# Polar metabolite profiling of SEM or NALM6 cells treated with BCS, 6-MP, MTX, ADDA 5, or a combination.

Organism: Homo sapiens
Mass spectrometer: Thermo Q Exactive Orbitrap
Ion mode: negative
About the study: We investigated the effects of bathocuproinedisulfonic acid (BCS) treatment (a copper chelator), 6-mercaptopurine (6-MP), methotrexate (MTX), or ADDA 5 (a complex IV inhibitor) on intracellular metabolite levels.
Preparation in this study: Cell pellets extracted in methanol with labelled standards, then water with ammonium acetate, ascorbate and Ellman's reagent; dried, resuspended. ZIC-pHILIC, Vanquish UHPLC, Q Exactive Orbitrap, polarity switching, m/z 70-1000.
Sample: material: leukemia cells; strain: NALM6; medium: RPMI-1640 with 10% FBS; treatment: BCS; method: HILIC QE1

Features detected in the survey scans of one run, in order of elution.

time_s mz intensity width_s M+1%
636 404.029 4.4e6 4 13
636 306.986 4.3e6 3 12
636 246.991 3.2e6 4 7
636 422.040 3.2e6 3 -
636 357.971 2.5e6 4 -
636 505.989 2.0e6 3 -
636 263.022 1.9e6 5 5
636 407.028 1.8e6 4 12
636 351.038 1.4e6 4 14
636 257.982 1.4e6 7 -
636 149.009 1.3e6 10 -
636 316.012 1.3e6 5 16
636 261.949 1.1e6 4 -
636 334.023 1.1e6 4 16
636 403.033 9.8e5 5 -
636 421.043 8.2e5 6 -
636 379.033 7.6e5 5 -
636 245.994 7.5e5 3 -
636 426.955 7.2e5 5 21
636 365.018 7.1e5 5 -
636 368.009 6.8e5 4 -
636 319.012 6.7e5 5 13
636 279.053 5.4e5 5 -
636 291.017 5.2e5 5 -
636 262.025 5.0e5 5 -
636 382.966 4.8e5 5 -
636 259.985 4.6e5 3 -
636 350.042 4.5e5 5 -
636 368.977 4.0e5 4 -
639 422.040 1.3e6 3 8
641 174.017 1.8e6 11 -
641 103.004 8.3e5 7 -
642 111.009 2.8e6 13 6
642 127.999 2.7e6 16 -
642 188.020 1.8e6 13 -
642 96.970 1.8e6 7 -
642 191.020 1.6e6 7 -
642 163.025 1.4e6 15 -
642 89.025 1.3e6 15 -
642 175.036 1.1e6 7 -
642 206.031 1.0e6 7 -
642 72.993 1.0e6 7 -
642 357.971 9.5e5 4 -
642 166.015 8.1e5 15 10
642 76.970 6.5e5 7 -
642 116.983 5.7e5 7 -
642 161.009 5.6e5 15 -
642 112.988 4.7e5 16 -
642 83.014 4.7e5 13 -
642 144.030 4.4e5 51 -
642 237.026 4.3e5 5 -
642 95.980 4.2e5 13 -
642 83.025 4.2e5 15 -
642 71.014 4.1e5 15 -
644 88.988 5.2e6 8 -
644 424.043 1.7e6 4 -
644 337.023 9.6e5 5 12
644 313.005 9.4e5 4 5
644 406.044 8.6e5 4 12
646 85.004 6.4e5 15 -
649 428.058 8.1e5 10 -
649 87.009 2.5e6 15 -
649 133.014 2.4e6 8 -
649 100.988 1.7e6 8 -
649 80.965 1.5e6 15 -
649 96.970 1.3e6 8 -
649 85.030 6.2e5 15 -
649 267.036 5.2e5 12 7
652 427.054 6.0e6 11 -
652 578.961 3.8e6 5 21
652 127.004 3.6e6 33 -
652 263.022 2.3e6 3 6
652 304.000 2.2e6 3 -
652 233.011 2.1e6 3 4
652 362.085 2.1e6 8 9
652 322.972 1.9e6 5 6
652 426.058 1.8e6 8 -
652 257.982 1.7e6 8 -
652 517.998 1.5e6 8 24
652 245.011 1.4e6 3 8
652 296.027 1.2e6 3 7
652 289.001 1.1e6 3 8
652 424.055 1.0e6 16 11
652 132.995 9.9e5 7 -
652 278.016 9.5e5 3 -
652 336.058 9.4e5 9 11
652 242.031 9.3e5 8 10
652 201.052 9.2e5 18 -
652 383.018 8.8e5 8 16
652 235.027 8.1e5 11 -
652 221.939 7.9e5 3 -
652 226.933 7.8e5 3 -
652 110.970 7.7e5 8 -
652 234.903 6.8e5 3 -
652 288.977 6.8e5 3 25
652 155.000 6.6e5 16 -
652 546.988 6.5e5 8 33
652 154.948 6.4e5 8 -
652 262.026 6.1e5 3 -
652 340.982 5.7e5 10 -
652 409.044 5.4e5 12 17
652 161.026 5.3e5 10 -
652 149.955 5.3e5 5 -
652 321.009 5.2e5 5 22
652 426.023 5.2e5 8 -
652 204.980 5.0e5 7 -
652 300.914 4.9e5 3 -
652 418.960 4.5e5 8 11
652 441.051 4.4e5 14 -
652 338.967 4.4e5 3 -
652 261.007 4.2e5 3 -
652 443.014 4.2e5 6 -
652 191.037 4.1e5 10 -
654 160.918 4.5e5 15 -
656 170.010 6.8e5 41 -
656 364.992 4.4e5 10 -
657 103.004 1.3e6 11 -
657 202.942 1.1e6 18 -
657 134.047 1.0e6 26 -
657 255.233 9.3e5 8 -
657 137.036 6.0e5 59 -
657 144.007 5.7e5 5 -
657 180.028 5.0e5 5 -
657 150.017 4.7e5 5 -
657 305.063 4.1e5 8 -
660 101.025 2.3e6 23 -
660 80.965 1.4e6 8 -
660 88.004 1.4e6 11 -
660 90.992 1.2e6 10 -
660 88.991 9.5e5 8 -
660 200.966 8.3e5 10 -
660 204.980 7.7e5 10 -
660 98.025 6.2e5 11 -
660 161.009 6.0e5 20 -
660 88.985 5.1e5 5 -
662 366.971 1.0e6 13 -
662 129.031 8.3e5 11 -
662 588.076 6.2e5 5 20
662 74.025 4.8e5 11 -
662 100.041 4.7e5 11 -
662 86.025 4.5e5 11 -
662 226.018 4.3e5 3 -
662 130.023 4.0e5 28 -
664 105.019 4.3e6 31 3
664 306.986 2.5e6 13 -
664 133.014 2.4e6 18 -
664 289.001 1.4e6 3 7
664 278.016 1.3e6 3 8
664 110.970 1.2e6 10 -
664 263.022 1.1e6 4 -
664 233.011 9.6e5 3 -
664 221.939 8.8e5 3 -
664 335.063 8.6e5 13 10
664 304.012 8.0e5 4 -
664 245.011 7.2e5 3 -
664 286.002 6.2e5 3 -
664 299.917 6.2e5 3 -
664 226.933 6.0e5 3 -
664 320.992 5.3e5 5 -
664 273.007 5.2e5 4 -
664 154.947 5.1e5 11 -
664 300.914 4.9e5 3 -
664 113.025 4.5e5 18 -
664 149.954 4.3e5 5 -
664 382.966 4.3e5 4 -
670 235.010 3.2e6 5 7
670 96.960 1.2e6 13 -
670 116.983 1.2e6 13 -
670 169.014 9.7e5 16 -
670 210.973 9.0e5 13 -
670 186.005 7.7e5 11 -
670 335.017 7.1e5 8 -
670 231.015 5.6e5 4 -
670 142.015 5.1e5 31 -
670 76.970 4.7e5 15 -
670 288.950 4.1e5 8 -
672 452.084 4.1e5 7 37
675 220.940 2.9e6 3 -
675 235.010 1.6e6 3 6
675 307.012 1.2e6 3 -
675 335.017 6.3e5 3 -
675 347.967 4.3e5 4 -
675 289.001 4.2e5 3 -
678 174.017 1.3e6 8 -
678 73.017 1.0e6 8 -
678 76.988 8.5e5 5 -
678 144.007 4.3e5 8 -
680 362.085 4.0e5 10 17
685 123.009 2.9e6 13 -
687 106.996 4.9e6 12 7
687 216.015 4.4e6 12 7
687 207.015 3.3e6 7 7
687 123.999 2.5e6 13 8
687 124.017 1.9e6 12 6
687 125.025 1.7e6 13 5
687 396.961 1.2e6 12 19
687 116.983 1.1e6 10 -
687 335.017 8.5e5 13 16
687 582.981 4.1e5 15 19
688 482.962 7.7e5 12 -
688 290.968 4.2e5 8 -
688 163.025 2.3e6 8 5
688 96.970 8.9e5 8 -
688 172.958 6.0e5 13 -
690 73.017 1.0e6 10 -
695 360.972 4.4e5 9 8
697 191.020 3.1e6 11 6
697 94.981 2.9e6 5 -
697 207.015 1.4e6 7 -
697 163.025 1.1e6 13 -
697 216.015 1.1e6 15 -
697 209.031 4.9e5 15 -
698 125.025 5.0e5 15 -
698 108.992 4.7e5 7 -
700 138.020 3.2e6 13 -
700 115.004 2.7e6 11 -
700 127.004 2.5e6 16 -
700 306.986 2.3e6 11 12
700 174.017 2.1e6 5 -
700 103.004 1.6e6 7 -
700 257.982 1.2e6 10 15
700 396.961 1.0e6 11 20
700 335.063 8.9e5 8 10
700 255.233 8.0e5 8 20
700 364.992 5.7e5 15 -
700 382.064 5.5e5 5 19
700 226.018 4.9e5 3 -
700 604.071 4.4e5 8 16
700 140.036 4.1e5 15 -
700 322.981 4.0e5 3 -
700 169.014 4.0e5 11 -
701 335.017 5.9e5 13 -
701 175.025 5.8e6 7 7
701 136.994 1.3e6 11 -
701 270.992 1.2e6 4 9
701 125.007 1.0e6 11 -
701 139.994 9.5e5 13 -
701 199.008 8.9e5 11 -
701 135.986 7.1e5 10 -
701 154.997 7.0e5 11 -
701 458.904 6.9e5 9 17
701 198.986 4.9e5 8 -
703 94.981 3.7e6 8 -
703 197.977 7.1e5 11 -
705 88.988 3.6e6 8 -
705 110.991 2.6e6 8 6
705 122.991 1.1e6 10 -
705 152.989 1.0e6 10 -
706 175.025 4.7e6 5 -
706 197.997 1.1e6 5 -
706 154.003 7.8e5 11 -
706 245.972 5.1e5 3 -
706 153.988 4.7e5 11 -
706 229.977 4.1e5 3 -
706 156.001 4.0e5 7 -
711 245.972 1.4e6 6 7
713 135.030 2.9e6 7 11
715 175.025 6.0e6 7 5
715 169.992 5.3e6 7 -
715 147.030 4.7e6 13 -
715 129.020 4.1e6 13 7
715 286.069 3.7e6 3 10
715 127.004 3.5e6 5 -
715 182.010 3.5e6 8 -
715 105.019 3.3e6 8 -
715 338.989 3.2e6 3 -
715 115.004 3.1e6 7 -
715 73.017 3.0e6 5 -
715 458.904 2.8e6 4 16
715 145.014 2.8e6 7 6
715 103.004 2.4e6 5 -
715 191.020 2.2e6 7 -
715 335.017 2.1e6 3 15
715 165.041 1.9e6 7 -
715 110.991 1.8e6 8 12
715 257.982 1.8e6 4 14
715 111.009 1.8e6 8 6
715 138.986 1.8e6 7 -
715 174.017 1.7e6 7 -
715 110.025 1.4e6 7 -
715 364.992 1.4e6 3 7
715 136.041 1.4e6 7 -
715 319.031 1.3e6 3 6
715 88.004 1.3e6 11 -
715 382.966 1.3e6 4 10
715 122.991 1.3e6 7 -
715 461.059 1.2e6 3 20
715 216.015 1.2e6 7 -
715 101.025 1.2e6 10 -
715 270.992 1.2e6 4 7
715 229.977 1.2e6 3 -
715 75.009 1.1e6 11 -
715 122.025 1.1e6 7 -
715 99.009 1.1e6 13 -
715 185.987 1.1e6 7 -
715 366.971 1.0e6 3 13
715 123.009 9.8e5 7 -
715 172.958 9.5e5 7 -
715 198.986 9.4e5 7 -
715 335.063 9.1e5 3 20
715 168.984 9.0e5 8 -
715 152.989 8.8e5 8 -
715 129.031 8.8e5 13 -
715 117.020 8.8e5 15 -
715 87.009 8.5e5 11 -
715 337.042 8.4e5 3 13
715 339.057 8.4e5 3 11
715 150.017 8.1e5 5 -
715 109.041 7.9e5 7 -
715 259.985 7.8e5 4 -
715 126.020 7.7e5 7 -
715 133.014 7.4e5 7 -
715 151.994 7.4e5 7 -
715 197.003 7.2e5 8 -
715 169.015 7.2e5 5 -
715 255.233 7.1e5 3 17
715 163.025 7.0e5 10 -
715 125.025 7.0e5 7 -
715 381.049 6.5e5 4 -
715 426.938 6.4e5 3 -
715 113.996 6.4e5 5 -
715 126.986 6.4e5 5 -
715 85.004 6.2e5 11 -
715 219.969 6.1e5 7 -
715 276.988 5.9e5 3 -
715 410.961 5.8e5 4 26
715 141.019 5.8e5 7 -
715 517.998 5.6e5 4 35
715 548.994 5.6e5 4 -
715 142.999 5.5e5 7 -
715 326.061 5.3e5 3 -
715 293.177 5.3e5 3 -
715 74.025 5.3e5 8 -
715 99.033 5.3e5 5 -
715 212.075 5.1e5 7 -
715 168.013 5.1e5 7 -
715 383.986 5.0e5 4 -
715 287.053 4.9e5 4 -
715 167.989 4.9e5 8 -
715 229.959 4.8e5 3 -
715 107.992 4.7e5 7 -
715 504.878 4.7e5 5 -
715 313.005 4.6e5 4 -
715 267.073 4.4e5 4 -
715 502.880 4.3e5 5 -
715 321.001 4.3e5 3 -
715 388.945 4.3e5 3 -
715 98.025 4.2e5 11 -
715 140.036 4.2e5 7 -
715 322.981 4.1e5 3 -
715 153.031 4.0e5 21 -
718 94.981 3.7e6 10 -
719 257.982 1.0e6 7 14
719 245.972 4.2e5 7 9
723 364.992 5.2e5 7 -
726 123.999 4.5e6 7 -
726 306.986 1.7e6 5 16
728 172.025 6.3e5 10 -
729 88.988 3.2e6 7 -
729 105.019 1.9e6 11 -
729 127.004 1.6e6 18 6
729 216.015 1.5e6 7 -
729 145.014 1.5e6 7 -
729 80.965 1.1e6 5 -
729 89.025 9.8e5 7 -
729 315.995 8.8e5 5 11
729 96.970 8.6e5 7 -
729 166.015 6.2e5 8 12
731 335.017 8.7e5 8 15
738 213.982 5.7e6 8 7
738 106.996 4.4e6 8 6
738 306.986 3.5e6 3 12
738 123.999 2.4e6 8 6
738 335.017 1.4e6 7 14
738 257.982 1.1e6 8 14
738 337.042 8.0e5 8 13
738 103.004 7.8e5 12 -
738 366.971 6.0e5 8 -
738 338.989 5.9e5 8 -
738 174.017 5.6e5 18 -
738 125.025 5.1e5 7 -
738 255.233 5.0e5 8 -
738 364.991 4.9e5 8 18
738 123.009 4.1e5 15 -
739 361.042 3.1e6 8 14
739 175.025 3.6e6 13 7
739 145.014 1.6e6 13 5
739 216.015 8.5e5 7 -
739 110.025 7.7e5 13 -
739 141.019 6.9e5 8 -
739 172.025 6.5e5 7 -
739 122.025 6.3e5 12 -
739 109.041 5.1e5 15 -
739 87.009 4.6e5 13 -
739 169.014 4.2e5 8 -
741 94.981 3.5e6 7 -
741 88.988 2.1e6 13 -
741 105.019 2.0e6 12 -
741 101.025 9.7e5 12 4
741 111.009 9.7e5 12 5
